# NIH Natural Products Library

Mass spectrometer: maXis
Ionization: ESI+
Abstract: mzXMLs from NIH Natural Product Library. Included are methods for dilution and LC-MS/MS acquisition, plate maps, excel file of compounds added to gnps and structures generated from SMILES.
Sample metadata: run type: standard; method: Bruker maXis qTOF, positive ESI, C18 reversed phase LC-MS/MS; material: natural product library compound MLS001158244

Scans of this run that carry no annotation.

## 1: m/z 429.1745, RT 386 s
```
371.162  0.485
312.291  0.838
311.291  1.000
305.723  0.505
284.762  0.374
277.985  0.495
261.126  0.444
259.860  0.424
224.065  0.616
139.966  0.434
```

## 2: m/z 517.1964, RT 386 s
```
419.260  1.000
374.412  0.836
279.001  0.590
237.194  0.901
236.153  0.688
216.178  0.738
181.085  0.590
176.968  0.705
161.148  0.672
107.963  0.803
```

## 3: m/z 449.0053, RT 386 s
```
383.147  0.486
228.073  0.357
227.071  1.000
215.912  0.343
199.071  0.428
182.066  0.336
181.152  0.428
171.040  0.400
143.081  0.357
132.846  0.364
```

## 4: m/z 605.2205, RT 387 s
```
603.434  0.778
528.342  1.000
494.526  0.945
324.183  0.797
315.074  0.741
313.201  0.759
278.221  0.778
256.222  0.963
233.247  0.926
167.106  0.741
```

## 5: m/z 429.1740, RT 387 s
```
360.045  0.406
312.307  0.595
311.293  1.000
307.158  0.424
261.130  0.396
255.134  0.462
157.078  0.444
155.007  0.490
148.115  0.415
98.899  0.472
```

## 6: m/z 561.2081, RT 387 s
```
294.174  0.139
293.171  1.000
181.047  0.033
```

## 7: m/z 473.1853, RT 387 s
```
451.138  0.700
405.174  0.820
311.292  0.680
288.912  0.720
267.123  0.860
240.133  0.800
236.945  0.720
225.073  1.000
179.972  0.720
142.996  0.660
```

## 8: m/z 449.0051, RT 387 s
```
447.285  0.426
382.800  0.546
332.177  0.426
249.102  0.398
227.064  1.000
216.102  0.389
213.969  0.435
171.071  0.426
121.102  0.426
99.067  0.528
```

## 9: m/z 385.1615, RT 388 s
```
375.044  0.627
367.138  0.678
312.853  0.830
296.238  0.729
287.117  1.000
287.058  0.898
191.081  0.729
185.957  0.729
128.982  0.610
121.064  0.729
```

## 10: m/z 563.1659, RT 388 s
```
561.395  0.265
295.177  0.030
294.174  0.185
293.172  1.000
181.045  0.036
```

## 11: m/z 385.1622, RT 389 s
```
376.201  0.936
353.223  0.575
343.203  0.723
324.327  0.915
322.301  0.681
303.194  0.575
285.172  0.723
261.097  0.638
217.107  1.000
183.973  0.744
```

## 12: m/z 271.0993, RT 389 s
```
225.181  0.199
173.060  0.256
171.081  0.171
152.967  0.208
128.948  0.147
123.114  0.204
100.044  0.213
99.044  1.000
98.865  0.185
```

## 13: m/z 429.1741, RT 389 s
```
311.293  1.000
294.196  0.348
283.250  0.348
206.023  0.275
165.098  0.370
159.017  0.333
158.969  0.333
156.142  0.384
156.022  0.420
120.110  0.326
```

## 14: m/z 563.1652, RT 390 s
```
561.397  1.000
429.142  0.137
294.174  0.249
293.171  0.970
283.135  0.121
193.800  0.121
181.044  0.194
143.916  0.167
99.049  0.140
96.052  0.121
```

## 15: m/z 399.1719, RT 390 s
```
390.466  0.505
383.150  0.564
364.727  0.455
319.302  0.535
311.293  1.000
283.286  0.554
283.260  0.465
221.190  0.455
188.194  0.515
184.888  0.535
```

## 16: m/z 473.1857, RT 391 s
```
407.254  0.818
348.677  0.818
331.853  1.000
306.955  0.855
293.169  0.836
276.870  0.964
179.069  0.982
133.066  0.855
117.073  0.855
103.002  0.836
```

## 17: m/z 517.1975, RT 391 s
```
515.226  0.790
448.300  0.742
432.163  1.000
371.157  0.758
363.277  0.774
355.065  0.822
242.073  0.871
161.064  0.822
158.114  0.742
154.098  0.838
```

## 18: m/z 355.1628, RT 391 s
```
353.192  0.584
290.167  0.617
204.175  0.584
182.119  0.717
149.056  0.734
135.108  0.700
134.992  0.767
125.054  0.734
121.064  1.000
98.024  0.717
```

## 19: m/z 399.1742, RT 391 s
```
337.752  0.819
319.103  0.705
283.253  0.934
263.068  0.803
257.146  0.934
189.121  0.754
164.168  0.672
155.029  0.656
131.097  1.000
125.098  0.868
```

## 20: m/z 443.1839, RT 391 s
```
364.134  0.248
237.076  0.239
223.162  0.243
204.104  0.275
189.055  0.248
166.088  0.225
165.123  0.225
165.088  1.000
160.115  0.225
138.078  0.248
```

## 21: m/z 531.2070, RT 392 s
```
522.301  1.000
497.841  0.966
437.173  0.882
298.956  0.949
284.879  0.763
277.106  0.814
270.987  0.780
265.219  1.000
221.110  0.763
161.064  0.780
```

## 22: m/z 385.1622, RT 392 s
```
379.435  0.219
350.270  0.219
345.208  0.239
332.709  0.355
188.981  0.277
181.046  1.000
156.084  0.310
153.052  0.749
109.064  0.477
101.078  0.258
```

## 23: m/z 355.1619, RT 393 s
```
339.228  0.512
182.109  0.561
176.113  0.427
155.126  0.537
155.103  1.000
149.842  0.598
148.110  0.671
145.100  0.464
134.093  0.610
98.103  0.476
```

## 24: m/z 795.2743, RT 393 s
```
634.402  1.000
509.333  0.945
506.323  0.782
387.142  0.800
301.149  0.818
295.121  0.727
208.093  0.727
187.109  1.000
183.123  0.800
131.083  0.727
```

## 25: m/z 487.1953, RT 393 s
```
487.201  0.742
419.157  0.985
395.995  0.742
383.160  1.000
337.131  0.742
319.932  0.803
272.047  0.713
193.088  0.713
180.073  0.909
156.099  0.848
```

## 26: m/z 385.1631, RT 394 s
```
357.053  0.310
341.815  0.355
317.215  0.574
288.918  0.381
271.112  0.303
203.818  0.329
181.053  0.813
153.054  1.000
138.060  0.310
109.067  1.000
```

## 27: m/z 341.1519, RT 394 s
```
338.390  0.660
306.147  0.511
260.984  1.000
260.785  0.958
247.154  0.915
171.113  0.234
151.168  0.553
142.083  0.340
118.072  0.851
117.977  0.277
```

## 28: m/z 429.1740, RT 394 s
```
371.181  0.322
311.997  0.495
311.294  1.000
289.771  0.348
267.175  0.278
265.100  0.461
243.022  0.461
236.970  0.348
196.012  0.270
187.889  0.278
```

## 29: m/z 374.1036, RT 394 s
```
313.211  0.405
269.271  0.393
264.116  0.417
255.235  0.452
156.109  0.476
155.112  1.000
155.061  0.369
145.093  0.560
143.093  0.703
137.094  0.560
```

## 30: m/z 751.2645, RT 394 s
```
712.380  0.759
712.362  0.778
711.383  0.676
710.386  0.694
709.380  1.000
603.869  0.556
433.258  0.537
372.174  0.676
356.301  0.528
251.093  0.481
```
